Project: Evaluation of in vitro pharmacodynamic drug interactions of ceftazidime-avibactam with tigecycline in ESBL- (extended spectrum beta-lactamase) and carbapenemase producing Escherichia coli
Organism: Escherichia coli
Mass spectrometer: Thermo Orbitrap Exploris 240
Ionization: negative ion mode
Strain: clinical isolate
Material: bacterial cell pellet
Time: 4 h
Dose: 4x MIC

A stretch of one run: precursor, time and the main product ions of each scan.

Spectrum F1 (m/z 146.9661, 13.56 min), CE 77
42.9200|5,50.3386|6,53.5489|6,61.9885|100,65.2668|5,69.8697|5,131.9471|5,138.7463|5,145.3486|4

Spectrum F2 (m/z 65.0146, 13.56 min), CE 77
62.5819|6,65.0146|100

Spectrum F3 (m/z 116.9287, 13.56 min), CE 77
73.0297|12,99.9260|40,116.9287|100

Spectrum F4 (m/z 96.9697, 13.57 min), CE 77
45.0471|5,78.9592|100,79.9575|93,94.9315|4

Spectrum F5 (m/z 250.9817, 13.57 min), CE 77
54.2696|96,73.0477|90,77.2199|95,111.7893|100,115.4126|92,189.7827|86

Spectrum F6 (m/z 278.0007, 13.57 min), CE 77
54.4077|87,62.2576|100,81.5318|87,179.9288|94,214.6782|90

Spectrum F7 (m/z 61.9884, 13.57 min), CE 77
45.9935|7,61.9884|100

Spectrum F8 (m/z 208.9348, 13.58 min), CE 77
56.6133|87,58.9107|81,59.3330|96,83.5301|100,105.9334|86,141.6699|95

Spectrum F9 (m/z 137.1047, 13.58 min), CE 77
57.8961|9,64.9088|8,99.9254|20,119.0176|13,137.1048|100

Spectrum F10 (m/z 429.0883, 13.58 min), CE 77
128.0357|100,143.0477|96,275.7340|76,291.7186|76,319.9495|80

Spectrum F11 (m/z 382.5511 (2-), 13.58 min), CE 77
118.2208|87,127.3499|78,132.1035|81,134.0476|100,277.0625|87,376.5285|82,711.2618|99

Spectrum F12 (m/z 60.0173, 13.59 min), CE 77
60.0173|100

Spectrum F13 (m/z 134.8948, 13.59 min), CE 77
65.0926|2,99.9259|14,134.8948|100

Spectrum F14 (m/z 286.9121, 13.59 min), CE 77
67.2421|18,79.0336|22,206.6833|24,214.9160|20,232.9252|100

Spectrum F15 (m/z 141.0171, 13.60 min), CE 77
59.0139|100

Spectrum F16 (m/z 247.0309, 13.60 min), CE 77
56.9187|35,61.1638|36,77.0110|100,118.5006|35,124.0198|67,239.6393|36

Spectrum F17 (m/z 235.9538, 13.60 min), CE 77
53.3629|43,58.9747|42,59.0140|100,103.5064|42,129.5450|45

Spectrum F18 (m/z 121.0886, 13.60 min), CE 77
48.6976|17,54.7849|17,56.0682|16,121.0885|100

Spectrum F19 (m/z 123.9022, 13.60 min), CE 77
66.3097|12,123.9023|100

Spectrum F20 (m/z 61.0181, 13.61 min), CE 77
61.0182|100

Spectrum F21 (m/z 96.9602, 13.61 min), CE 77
76.9700|2,78.9592|42,79.9574|24,96.9603|100

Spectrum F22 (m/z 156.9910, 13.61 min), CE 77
52.5197|8,59.0140|100,68.1204|8,81.4291|9,99.8046|8,110.3688|8,150.9597|7

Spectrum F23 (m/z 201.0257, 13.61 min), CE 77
59.0139|100,64.5613|5,157.0355|7

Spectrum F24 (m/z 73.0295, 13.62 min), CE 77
59.2892|5,73.0296|100

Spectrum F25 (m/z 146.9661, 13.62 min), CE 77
44.5039|2,45.9934|3,49.0581|2,61.9885|100,85.7529|2,95.5439|2,123.3371|2

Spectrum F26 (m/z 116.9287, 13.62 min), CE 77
73.0296|15,73.9753|2,99.9259|31,116.9287|100

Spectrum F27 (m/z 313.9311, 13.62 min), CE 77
61.9884|100,63.8217|13,66.1246|14,89.7365|15,131.8108|13,285.5446|15,298.0710|14

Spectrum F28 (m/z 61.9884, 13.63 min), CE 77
45.9935|7,61.9885|100

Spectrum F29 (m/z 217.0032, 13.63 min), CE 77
59.0140|100,162.8056|4,174.9928|32,183.0821|4,217.0024|9

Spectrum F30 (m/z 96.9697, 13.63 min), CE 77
78.9592|100,79.9575|45,96.9697|27

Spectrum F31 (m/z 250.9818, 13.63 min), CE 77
60.3798|98,141.9965|93,175.9234|87,193.2244|100

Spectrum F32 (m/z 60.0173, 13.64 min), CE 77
60.0173|100

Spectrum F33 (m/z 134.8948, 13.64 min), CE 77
40.1999|2,44.3563|2,45.5866|2,53.6431|2,99.9259|15,134.8949|100

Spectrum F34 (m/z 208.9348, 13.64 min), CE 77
67.0797|94,81.9956|100,99.9396|98

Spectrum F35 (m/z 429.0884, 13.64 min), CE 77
64.0518|30,128.0358|100,304.0605|52,374.3889|32

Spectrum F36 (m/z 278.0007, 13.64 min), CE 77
65.9245|100,99.9880|93,149.0978|89,177.1401|80

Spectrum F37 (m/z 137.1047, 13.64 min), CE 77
45.0666|9,61.8982|10,94.9808|15,99.9261|24,103.1374|12,113.1209|13,131.8589|11,137.1046|100

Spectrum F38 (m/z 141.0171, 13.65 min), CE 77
59.0139|100,141.0168|1

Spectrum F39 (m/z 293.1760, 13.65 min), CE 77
177.9123|10,192.1163|14,220.1457|50,221.1551|100,236.1060|68,277.9066|9

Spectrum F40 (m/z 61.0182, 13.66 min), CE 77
61.0182|100

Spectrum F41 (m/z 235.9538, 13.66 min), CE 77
59.0140|100,61.9886|79,82.0206|56,85.9598|58,137.9902|51,227.9928|63

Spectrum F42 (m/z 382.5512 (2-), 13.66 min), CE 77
84.5850|67,101.8017|77,105.1717|69,130.0681|67,134.0473|100,158.5882|70,173.9213|68,236.2158|73,311.7030|75

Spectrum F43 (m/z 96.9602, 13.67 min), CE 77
78.9592|65,79.9576|17,90.9558|3,96.9604|100

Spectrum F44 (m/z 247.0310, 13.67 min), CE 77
52.0052|57,77.0108|99,86.0070|65,124.0203|100

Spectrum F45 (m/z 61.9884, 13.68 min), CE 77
45.9935|6,61.9885|100

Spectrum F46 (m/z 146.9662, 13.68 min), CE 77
45.9936|5,61.9885|100,69.6954|2,97.5532|2,98.3261|2,107.6273|2,135.2045|2

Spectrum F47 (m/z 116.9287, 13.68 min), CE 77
46.9026|3,73.0297|16,99.0089|3,99.9259|42,116.9287|100

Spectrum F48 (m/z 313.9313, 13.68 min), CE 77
50.4368|14,61.9885|100,65.5946|15,74.0457|14,83.3658|13,148.2104|15

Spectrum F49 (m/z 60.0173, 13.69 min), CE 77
60.0173|100

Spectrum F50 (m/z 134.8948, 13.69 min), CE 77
55.1980|2,70.6417|2,92.8330|2,96.6876|2,99.9259|17,133.3455|2,134.8949|100

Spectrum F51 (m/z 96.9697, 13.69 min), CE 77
78.9592|100,79.9575|27,96.9698|26

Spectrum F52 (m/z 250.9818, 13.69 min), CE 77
75.5830|100

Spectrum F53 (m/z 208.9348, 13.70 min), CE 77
80.0309|100,140.8135|90

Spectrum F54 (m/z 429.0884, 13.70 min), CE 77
57.7635|29,75.7502|30,128.0358|100,143.0468|65,179.9857|33,245.4772|41

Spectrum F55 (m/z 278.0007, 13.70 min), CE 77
53.6971|79,57.5663|77,80.8314|100,111.8598|75,130.5165|78,244.4898|71

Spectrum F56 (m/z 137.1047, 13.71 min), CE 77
80.9650|10,99.9264|18,131.8759|11,137.1050|100

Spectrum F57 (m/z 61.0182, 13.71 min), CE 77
61.0181|100

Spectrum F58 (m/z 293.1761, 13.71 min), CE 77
185.9173|9,192.1151|14,220.1463|54,221.1550|100,236.1054|59

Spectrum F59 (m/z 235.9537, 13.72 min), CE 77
59.0142|100,88.4092|53,95.5220|47,97.6789|48,234.3584|51

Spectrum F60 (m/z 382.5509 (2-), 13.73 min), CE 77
87.3092|67,95.3844|81,104.7231|63,134.0480|100,265.8684|62,438.7886|72,493.2230|71

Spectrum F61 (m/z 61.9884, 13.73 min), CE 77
45.9935|7,61.9885|100

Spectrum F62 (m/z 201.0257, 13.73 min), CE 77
59.0139|100,118.8984|5,141.1848|5,157.0358|6,171.1082|6,201.0257|5

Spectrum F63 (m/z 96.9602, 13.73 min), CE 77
78.9593|100,79.9575|24,86.9654|4,96.9605|93

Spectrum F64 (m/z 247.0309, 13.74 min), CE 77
64.9528|71,77.0108|100,93.6612|70,95.2957|67,123.5284|90,146.0449|67

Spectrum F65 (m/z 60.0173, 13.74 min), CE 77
60.0173|100

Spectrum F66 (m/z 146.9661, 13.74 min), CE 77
42.4149|2,45.9936|2,51.9533|2,52.3528|2,60.3497|2,61.9885|100,80.6707|2

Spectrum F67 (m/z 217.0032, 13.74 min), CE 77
59.0139|100,80.0701|4,174.9928|30,217.0031|12

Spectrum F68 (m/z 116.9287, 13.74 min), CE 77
44.9114|2,46.0257|2,66.0247|2,73.0295|10,85.8914|2,99.9260|35,116.9287|100

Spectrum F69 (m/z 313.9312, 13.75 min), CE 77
53.0242|15,59.9866|13,61.9886|100,151.1022|15,227.9402|15,261.2809|14

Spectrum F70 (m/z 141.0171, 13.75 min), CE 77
59.0139|100

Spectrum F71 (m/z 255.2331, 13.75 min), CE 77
58.9846|4,255.2333|100

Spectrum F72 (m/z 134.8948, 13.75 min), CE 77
44.9393|2,99.9260|14,134.8949|100

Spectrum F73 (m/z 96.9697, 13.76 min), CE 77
78.9592|100,79.9576|20,96.9698|32

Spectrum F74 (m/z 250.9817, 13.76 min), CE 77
59.6385|83,95.0729|90,100.9817|99,123.5827|89,201.6923|100
